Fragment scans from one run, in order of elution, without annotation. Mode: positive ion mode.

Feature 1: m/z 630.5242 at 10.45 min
Dominant (> 70 %): 400.3173
Major (30–70 %): 446.3233, 401.3206
Minor (10–30 %): 447.3226, 430.9114, 362.9207, 158.9632, 530.3870, 448.3372
Trace (≤ 10 %): 226.9529, 534.4005, 332.2581, 362.7073, 598.4808, 446.5315, 402.3288, 101.0907, 330.2678, 352.3327, 170.9452, 280.1522, 599.8789, 207.1042, 208.1336, 292.9569, 595.8643, 318.2484, 394.9597

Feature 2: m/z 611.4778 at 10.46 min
Dominant (> 70 %): 609.4241
Major (30–70 %): 349.2203, 260.1654, 555.3607, 385.1725, 282.3151, 463.3150, 263.1949, 308.8872, 327.2727, 341.0053, 237.9772, 249.2210, 447.9078, 526.2882, 375.3104, 609.4866, 306.2671, 442.2020, 314.1432, 320.8740, 466.3486, 200.9554, 336.9301, 540.8749, 479.3483, 117.0921, 381.1910

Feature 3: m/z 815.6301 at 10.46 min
Dominant (> 70 %): 226.9469
Major (30–70 %): 270.9911, 333.1676, 358.2297, 797.5232, 510.8614, 312.0022, 267.1487, 744.3443, 385.2292, 447.3941, 448.2870, 518.4147, 419.1371, 321.2199, 302.7162, 507.3677, 564.3738, 195.0994, 311.1907, 336.9308, 704.2150
Minor (10–30 %): 157.1053, 312.9239, 348.2874, 813.1052, 242.9366, 456.3629

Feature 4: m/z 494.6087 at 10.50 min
Dominant (> 70 %): 378.3356
Major (30–70 %): 379.3388
Minor (10–30 %): 492.5609, 114.0897, 226.9536, 492.3584, 491.4370, 453.7815, 380.3429
Trace (≤ 10 %): 452.3600, 242.2899, 111.1166, 367.1821, 268.7841, 491.3443, 455.3465, 115.1010, 205.1924, 216.2038, 265.2426, 378.2087, 94.0655, 175.1444, 321.1591, 426.7827, 444.1920, 448.4665, 492.4005

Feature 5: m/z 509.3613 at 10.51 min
Dominant (> 70 %): 226.9517, 507.3087
Major (30–70 %): 308.8777, 306.2399, 441.2957, 158.9642, 468.3620, 242.2019, 371.1667, 405.3100, 196.1683, 333.2656, 395.3347, 306.9009, 190.9134, 443.3409, 358.8891, 368.3462, 255.0800, 282.3048, 299.8023, 506.5685, 332.2552, 507.8062, 346.7662, 506.3513, 270.2413, 420.3561

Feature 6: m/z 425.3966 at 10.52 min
Dominant (> 70 %): 308.2933
Minor (10–30 %): 310.3012, 385.1725, 309.2997, 231.0650, 280.1789, 155.9947, 262.1112, 283.1516, 142.0744, 185.0334, 289.9669, 295.1413
Trace (≤ 10 %): 228.2691, 361.0945, 112.0880, 137.1294, 142.1574, 261.0265, 129.0530, 156.1414, 160.9704, 330.8866, 203.0287, 340.8693, 382.3109, 408.3690, 214.2506

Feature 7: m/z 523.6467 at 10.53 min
Dominant (> 70 %): 333.2593, 334.2668, 421.2650
Major (30–70 %): 320.8637, 172.0484, 520.4256, 184.8873, 332.2529, 409.2708, 270.3191
Minor (10–30 %): 379.2572, 381.2260, 182.9009, 422.2655, 521.4243, 443.3955, 204.0395, 124.0782, 185.0497, 96.0817, 520.5872, 207.1070, 306.9013, 419.3286, 226.9390, 115.0722, 520.4740, 189.0508

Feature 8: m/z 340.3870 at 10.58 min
Dominant (> 70 %): 338.3375, 137.1342, 274.2216, 158.9644, 151.1463, 284.2869
Major (30–70 %): 135.0008, 302.1403, 184.8902, 189.8619, 193.2222

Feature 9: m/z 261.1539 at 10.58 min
Dominant (> 70 %): 259.1237, 251.7222, 188.9827, 259.1559, 124.9333
Major (30–70 %): 152.9451, 180.9818, 181.0326, 205.0873, 259.2485

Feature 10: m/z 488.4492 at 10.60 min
Dominant (> 70 %): 486.3641
Major (30–70 %): 429.3541, 135.0793, 250.1836, 485.3515, 151.0533, 486.4998, 319.1369, 120.0786, 485.7899, 367.3733, 486.2760, 332.2314, 486.4164, 329.2670, 259.1715, 378.1975, 444.9814, 485.8943, 306.2500, 283.9695, 428.3507, 258.9889, 283.8890, 286.2412, 374.2678
Minor (10–30 %): 343.2948, 449.3591

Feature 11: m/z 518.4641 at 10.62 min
Dominant (> 70 %): 332.2567
Major (30–70 %): 333.2584
Minor (10–30 %): 416.3131
Trace (≤ 10 %): 334.2621, 417.3164

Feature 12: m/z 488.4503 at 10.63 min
Dominant (> 70 %): 428.3496, 485.2815
Major (30–70 %): 485.7939, 414.2860, 465.9230, 317.2194, 307.2394, 423.2622, 449.2648, 270.9844, 455.3339, 175.1075, 429.2942, 449.8092, 482.5083, 144.1097, 288.9273, 445.3755, 291.1881, 486.4289, 302.2435, 336.3207, 373.1284, 384.3564, 232.0370, 343.1179, 430.3588, 447.7349

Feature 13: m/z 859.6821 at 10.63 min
Dominant (> 70 %): 441.2966
Minor (10–30 %): 442.2998, 446.3580, 443.3035
Trace (≤ 10 %): 315.1531, 226.9493, 362.9308, 332.2558, 660.7885, 447.3716, 207.1004, 346.2678, 545.3922, 320.8546, 252.8756

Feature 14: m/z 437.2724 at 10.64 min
Dominant (> 70 %): 320.8682
Major (30–70 %): 184.8898, 294.1058, 435.3316, 284.2845, 169.9889, 371.1637, 435.4002, 365.0609, 323.2918, 322.8661, 322.3192, 379.3435
Minor (10–30 %): 242.2731, 430.6932, 165.0127, 315.1592, 371.8378

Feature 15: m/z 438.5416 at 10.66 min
Dominant (> 70 %): 373.1588, 352.1268, 372.1700, 353.2443, 90.9796, 388.2834, 324.0041, 400.3246, 379.2346, 320.8486, 322.8659
Major (30–70 %): 242.2914, 357.1565, 315.1521, 369.2668, 393.3075, 435.3871, 436.3325, 243.1131, 184.8870, 399.0117, 275.1576, 349.3091, 309.1643, 397.2763, 371.1617

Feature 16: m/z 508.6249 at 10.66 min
Dominant (> 70 %): 320.2553, 441.2965
Minor (10–30 %): 442.2947, 226.9469, 371.1662, 469.3545, 321.2582, 122.0711, 449.7961, 470.3578, 203.0710, 306.8866, 381.9369, 301.2303, 452.3407, 115.9018, 256.2730, 307.2322, 506.5614, 127.0552, 152.9791, 270.2835, 391.8446, 158.9615, 341.3724, 465.3342, 505.3454, 305.1427

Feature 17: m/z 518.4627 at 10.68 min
Dominant (> 70 %): 332.2562
Minor (10–30 %): 333.2581, 441.2954
Trace (≤ 10 %): 416.3097, 417.3188

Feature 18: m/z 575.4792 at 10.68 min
Dominant (> 70 %): 279.1182
Minor (10–30 %): 156.0379, 442.3021, 573.4634, 441.3032, 573.4061, 571.4252, 209.1221, 207.1582, 573.8445, 223.0889, 506.4124, 262.1784, 234.1451, 122.0908, 139.0093, 188.0266, 451.2153, 374.8869, 235.1240, 350.8767, 363.1692, 226.9548, 402.2940, 143.0555, 169.0427, 351.2011, 362.2534

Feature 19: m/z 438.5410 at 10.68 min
Dominant (> 70 %): 315.1579, 242.2803, 421.6949, 371.1594, 363.1502
Major (30–70 %): 399.4131, 137.8245, 401.2169, 277.1783, 333.2651, 378.2584, 217.1028, 386.8141, 389.1622, 181.0856, 240.0506, 271.1512, 357.1442, 231.0948, 323.7926, 336.7183, 404.1403

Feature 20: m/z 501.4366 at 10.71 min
Dominant (> 70 %): 226.9496
Minor (10–30 %): 362.9287, 388.8425, 184.8899, 158.9622, 499.3717, 227.9505, 101.0825, 227.8570, 320.8672, 321.8654, 389.8890, 135.0027, 314.2062
Trace (≤ 10 %): 165.0892, 203.1050, 315.1700, 437.2324, 498.2497, 200.8423, 348.2646, 365.3610, 380.9262, 252.8705, 458.9380, 354.2849, 386.8572, 434.8833

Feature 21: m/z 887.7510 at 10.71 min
Dominant (> 70 %): 441.2963
Major (30–70 %): 469.3636
Minor (10–30 %): 226.9467, 442.2968, 466.5377, 158.9650, 498.9001, 443.2928
Trace (≤ 10 %): 773.7477, 319.1645, 426.3094, 223.1024, 431.9203, 337.1750, 360.8783, 470.3555, 480.7607, 100.0885, 237.9431, 251.0210, 283.2683, 464.2400, 751.8168, 456.8427, 732.4455, 884.2923, 196.0984, 327.0094

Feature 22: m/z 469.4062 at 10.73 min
Dominant (> 70 %): 466.5359, 467.5374
Major (30–70 %): 308.2951
Minor (10–30 %): 265.9630, 467.3114, 427.2890, 336.9226, 467.3541, 309.2949, 157.1168, 446.1577, 466.8257, 128.1188, 467.7943, 129.9827, 167.1040, 197.9729, 400.2300, 239.2317, 135.0423, 261.1747, 261.9020, 429.3155, 445.8341, 431.8156
Trace (≤ 10 %): 308.2454, 414.3110, 227.2211

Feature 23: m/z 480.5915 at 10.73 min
Dominant (> 70 %): 441.2959
Major (30–70 %): 442.2982
Minor (10–30 %): 439.2818, 200.1129, 478.3524, 266.1188, 343.1221, 99.1194, 478.5129, 247.7186, 277.1393
Trace (≤ 10 %): 228.2753, 365.2402, 441.2027, 247.1989, 270.3136, 362.8441, 368.7822, 477.3513, 171.0495, 363.0678, 442.2275, 377.2885, 476.6818, 172.1209, 443.3037, 351.2058, 410.1046

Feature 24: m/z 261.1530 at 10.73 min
Dominant (> 70 %): 219.9837, 153.1445, 259.2914, 159.0949, 259.1234, 194.1196, 154.9650, 258.2816
Major (30–70 %): 259.1622

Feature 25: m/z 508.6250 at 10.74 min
Dominant (> 70 %): 441.2954, 469.3670
Major (30–70 %): 320.2521, 470.3770, 442.3074
Minor (10–30 %): 443.3031, 506.5645, 506.3342, 317.8121, 505.1963, 160.9705, 244.1325, 186.1452, 353.3499, 461.8344, 345.7889, 505.3776, 252.1043, 306.2360, 392.3460, 439.2818, 287.1308, 346.7926, 170.0151, 279.1806, 473.4761, 505.3332, 275.0427

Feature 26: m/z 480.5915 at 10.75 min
Dominant (> 70 %): 441.2989
Major (30–70 %): 477.3549
Minor (10–30 %): 226.9485, 478.3586, 440.8187
Trace (≤ 10 %): 472.0660, 242.2808, 286.3560, 312.9492, 379.3058, 189.0458, 443.3032, 439.1864, 351.2659, 439.3575, 140.0678, 279.1411, 314.1474, 477.2735, 477.4338, 378.3412, 370.2862, 465.1856, 348.9905, 142.9347, 207.0989, 334.2700, 442.3059

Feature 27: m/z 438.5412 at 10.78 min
Dominant (> 70 %): 371.1688
Major (30–70 %): 214.2562, 435.3231, 315.1562, 329.2564, 436.2285, 293.3629, 436.4860, 324.8403
Minor (10–30 %): 271.3195, 301.1932, 320.8709, 139.0408, 139.0764, 162.9411, 149.8986, 267.3021, 134.8528, 128.9538, 157.0856, 229.0730, 370.2553, 434.1001, 116.1080, 176.0704, 253.8804, 314.2072, 360.3579

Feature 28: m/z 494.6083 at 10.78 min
Dominant (> 70 %): 226.9526
Minor (10–30 %): 492.5524, 362.9353, 491.8085, 369.2297, 357.2685, 451.9781, 144.0790, 305.2201, 447.7611, 321.2560, 378.3488, 168.1055, 410.2943, 422.2932, 429.3240, 334.2734, 406.6622, 108.0791, 295.9387, 484.6582, 227.1253, 282.2786, 373.9523, 491.3956, 201.0291, 336.2083, 357.1538

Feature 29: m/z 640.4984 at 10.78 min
Dominant (> 70 %): 226.9521
Major (30–70 %): 637.9702, 637.4902, 343.1555, 251.2520, 406.3452, 173.0780, 283.2663, 365.1872, 599.0612, 636.4932, 629.5281, 266.9573, 638.3624, 220.0252, 510.2416, 559.3506, 158.9695, 347.1709, 482.7629, 564.8665, 494.5709, 326.8053, 333.9387, 372.1649, 445.3387, 534.4152, 585.0278

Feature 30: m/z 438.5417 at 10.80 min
Dominant (> 70 %): 371.1636
Major (30–70 %): 436.2848, 137.0759, 195.0691, 401.3058, 346.3406, 420.8138, 133.0860, 210.9832, 242.2789, 378.3409, 436.4001, 436.4481, 436.3466
Minor (10–30 %): 197.9734, 214.2515, 215.9818, 419.2965, 297.8864, 413.7886, 90.9741, 261.2551, 284.2816, 293.1071, 401.3457

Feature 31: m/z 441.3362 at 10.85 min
Dominant (> 70 %): 438.5036
Major (30–70 %): 439.5066

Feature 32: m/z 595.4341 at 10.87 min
Dominant (> 70 %): 184.8921, 388.8499, 226.9510
Major (30–70 %): 252.8788, 320.8712, 593.4578, 430.9218, 346.7840, 216.9278, 593.4387, 257.1350, 271.1720, 524.8096, 570.7286, 456.1685, 336.9279, 549.2723, 312.0628, 572.0558, 362.9295, 333.9681, 361.3141, 114.0882, 191.1450, 308.8402, 367.2404, 415.7632, 457.2659

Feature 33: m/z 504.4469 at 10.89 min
Dominant (> 70 %): 502.4199
Minor (10–30 %): 388.8507, 184.8887, 437.2372, 501.3373, 252.8717, 388.2808, 501.3878
Trace (≤ 10 %): 158.9667, 371.1591, 194.0917, 233.7927, 204.1078, 152.0724, 320.8669, 289.1305, 368.1172, 465.3263, 439.0562, 457.3073, 411.2699, 485.8193, 333.2839, 123.0341, 213.0550, 285.2821, 337.1537, 168.0485

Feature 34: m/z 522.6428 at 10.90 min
Dominant (> 70 %): 455.3155
Major (30–70 %): 520.5828, 320.8585, 334.2674, 441.2877, 388.8524, 434.3948, 184.8895, 456.8345
Minor (10–30 %): 456.3119, 402.3308, 321.8619, 292.2213, 457.8466, 364.3204, 520.4314, 455.3705, 252.8786, 367.8724, 409.1653, 387.2607, 151.0359, 516.7344, 519.3081, 265.9690, 306.8906, 333.2567, 349.1456

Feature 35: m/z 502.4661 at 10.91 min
Dominant (> 70 %): 334.2740, 388.8512
Major (30–70 %): 500.5182, 320.8655, 499.3524, 403.3007, 321.8630, 227.9528, 137.0594, 205.0868, 437.2395, 207.0959, 228.9463, 226.9489, 434.2110, 500.2867, 200.9496, 343.2731, 389.2725, 347.2108, 431.8752, 443.3551, 463.1861
Minor (10–30 %): 175.0122, 193.1167, 436.3993, 496.2663, 190.1276

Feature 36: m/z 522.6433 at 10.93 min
Dominant (> 70 %): 455.3140, 388.8484, 184.8913
Major (30–70 %): 441.2980, 520.5773, 456.3195, 434.3972, 270.3183, 252.8779, 520.4293, 334.2633, 442.2906, 208.1311, 384.7085, 168.1003, 481.3559, 332.2624
Minor (10–30 %): 271.3206, 383.8853, 448.3888, 520.2784, 375.7788, 485.3420, 292.2254, 443.3040, 520.5377, 388.2611, 453.3797

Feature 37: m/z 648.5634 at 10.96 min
Dominant (> 70 %): 226.9522, 332.2572, 333.2586
Major (30–70 %): 271.1867, 645.3717, 645.5051, 320.2556, 595.3607, 158.9671, 645.8824, 429.3080, 257.0936, 535.4791, 179.0754, 226.1069, 646.3758, 379.9170, 425.8881, 512.8665, 322.2346, 431.9098, 456.8436
Minor (10–30 %): 238.1130, 345.9005, 416.3109, 644.5883, 262.1892, 289.2348

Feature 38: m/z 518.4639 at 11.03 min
Dominant (> 70 %): 334.2731
Major (30–70 %): 207.1363
Minor (10–30 %): 335.2752
Trace (≤ 10 %): 418.3295, 208.1391, 419.3336

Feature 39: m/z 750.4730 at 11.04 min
Dominant (> 70 %): 709.3821
Major (30–70 %): 711.3835
Minor (10–30 %): 712.3907, 710.3828, 226.9496, 695.3221, 686.4324
Trace (≤ 10 %): 709.4874, 694.3517, 746.8392, 303.9043, 455.2997, 320.2230, 469.9674, 713.3704, 747.8484, 294.9370, 679.4683, 106.0653, 227.9633, 686.9331, 343.1340, 714.9954, 207.1020, 416.7827, 301.0729, 351.1731, 98.0684

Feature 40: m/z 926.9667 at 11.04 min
Dominant (> 70 %): 494.5657
Minor (10–30 %): 226.9529, 495.5720, 791.4954, 923.0267, 165.0159, 418.8574, 566.8730, 334.2740, 150.9314, 295.0532, 476.7612, 478.3487, 885.2924
Trace (≤ 10 %): 363.9313, 875.5241, 741.8946, 844.0536, 352.8048, 406.7432, 429.3619, 786.7657, 430.8189, 455.8884, 564.6263, 590.8293, 638.4692, 193.1093

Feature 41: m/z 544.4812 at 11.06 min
Dominant (> 70 %): 360.2875
Major (30–70 %): 207.1349, 361.2888
Minor (10–30 %): 444.3434, 208.1398, 445.3470
Trace (≤ 10 %): 380.3514, 446.3555, 541.3854, 362.2850, 381.3578, 359.2747, 332.2597, 137.0554, 208.1002, 114.1012, 507.8128

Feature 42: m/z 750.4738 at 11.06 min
Dominant (> 70 %): 709.3793
Major (30–70 %): 710.3839, 711.3813
Minor (10–30 %): 712.3823, 747.8521, 713.3867
Trace (≤ 10 %): 226.9501, 174.1454, 558.4053, 695.3561, 271.0540, 388.8538, 321.1350, 148.1180, 360.2902, 197.9709, 265.9634, 281.1197, 435.3785, 683.4214, 296.2677, 318.1426, 336.2560, 683.4784, 393.1827, 577.3899, 270.9819, 315.0583

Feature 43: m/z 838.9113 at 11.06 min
Dominant (> 70 %): 226.9514
Major (30–70 %): 702.8696
Minor (10–30 %): 566.8883, 430.9124, 350.9154, 498.9040, 770.8615, 366.2341, 634.8757, 771.4909, 450.9340, 270.9819, 362.2686, 158.9659, 184.8850
Trace (≤ 10 %): 252.8795, 452.5287, 302.2063, 636.8925, 265.9634, 363.9790, 808.6980, 605.8812, 710.1654, 146.1144, 639.3640, 696.5006, 159.9731

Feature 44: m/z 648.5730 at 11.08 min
Dominant (> 70 %): 226.9521, 271.1849
Major (30–70 %): 332.2569, 447.9069, 646.4987, 362.9242, 430.9105, 294.9344
Minor (10–30 %): 504.3793, 645.3623, 645.4839, 193.0851, 380.3610, 442.8730, 535.4290, 646.3966, 242.9274, 333.2523, 272.1864, 645.4043, 227.9567, 515.8978, 352.8973, 418.2455, 582.5365, 593.4672, 463.2768, 646.5510

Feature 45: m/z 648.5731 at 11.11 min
Dominant (> 70 %): 271.1872
Minor (10–30 %): 226.9522, 430.9225, 645.4752, 362.9201, 645.5242, 272.1953, 323.0492, 347.2451, 129.9864, 401.3140, 446.8915, 582.9453, 251.1258, 519.2904, 213.0785, 474.4686, 269.9049, 286.2043, 481.3210, 405.2987, 611.9158
Trace (≤ 10 %): 312.3367, 400.3152, 257.2433, 282.2652, 332.2508, 336.3361

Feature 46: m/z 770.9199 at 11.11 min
Dominant (> 70 %): 226.9507
Major (30–70 %): 430.9191, 566.8854, 294.9322
Minor (10–30 %): 362.9244, 498.9001, 634.8737, 158.9603, 122.0956, 194.9969, 255.1345, 441.2949, 635.8746, 311.9183, 365.2252, 371.1673, 702.4268, 438.1625, 507.3774
Trace (≤ 10 %): 264.1616, 342.1607, 222.9723, 292.9676, 367.2171, 483.8698, 392.1097, 431.8969, 447.9295

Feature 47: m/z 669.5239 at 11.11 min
Dominant (> 70 %): 226.9533
Major (30–70 %): 498.9035, 430.9161, 667.4598, 666.9879, 667.3961, 496.3207
Minor (10–30 %): 400.3258, 320.8887, 348.2545, 602.4026, 535.3219, 206.1204, 640.4517, 294.8578, 627.3478, 184.8942, 221.9720, 554.3723, 666.4867, 168.8650, 431.9010, 484.2420, 447.9127, 488.3368, 501.2678, 613.5271, 158.9652

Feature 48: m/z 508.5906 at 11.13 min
Dominant (> 70 %): 256.2637
Major (30–70 %): 505.3841, 284.2960, 441.2921, 506.3912, 469.3486, 441.3250
Minor (10–30 %): 334.3250, 226.9556, 455.9139, 225.1504, 443.2994, 497.8066, 208.1292, 156.1693, 442.3020, 372.9684, 433.2513, 268.2959, 313.3300, 393.3213, 111.0415, 352.3115, 421.2109, 439.3622, 451.3191, 465.3005, 331.1883

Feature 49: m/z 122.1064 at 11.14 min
Dominant (> 70 %): 106.0650, 107.0722
Minor (10–30 %): 103.9567, 82.0656, 117.8904, 108.0751, 102.0256, 94.0620

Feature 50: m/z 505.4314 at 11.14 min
Dominant (> 70 %): 184.8865
Major (30–70 %): 256.2645, 503.3940, 284.2936, 388.8474, 441.2885, 502.3539, 467.3428, 437.3621, 403.3066, 474.3221, 502.3862, 285.3133, 440.9488, 412.7700, 437.2364, 148.0721, 334.2776
Minor (10–30 %): 200.2092, 248.8889, 371.1664, 497.7104, 197.9716, 259.1786, 348.2329, 352.3489, 386.3074, 393.0411

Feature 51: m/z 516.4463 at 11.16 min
Dominant (> 70 %): 334.2712
Major (30–70 %): 456.3831, 457.3839
Minor (10–30 %): 470.3981, 209.1486, 374.2984, 514.4058, 370.3011, 216.9363, 418.3261, 417.3251
Trace (≤ 10 %): 246.1830, 272.2017, 148.0524, 210.1024, 454.3650, 398.2894, 359.3157, 372.2784, 258.1841, 263.0596, 414.2786, 415.3771, 242.9226, 243.9491, 308.6648, 359.2629, 441.3045

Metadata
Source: Cyanobacteria
Instrument: maXis
Study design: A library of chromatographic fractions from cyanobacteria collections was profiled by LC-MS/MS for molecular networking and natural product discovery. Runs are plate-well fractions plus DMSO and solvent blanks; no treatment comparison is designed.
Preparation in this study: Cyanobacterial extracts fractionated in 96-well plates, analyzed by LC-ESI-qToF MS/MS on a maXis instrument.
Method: LC-ESI-qToF MS/MS, maXis
Study: Cyanobacteria
Accession: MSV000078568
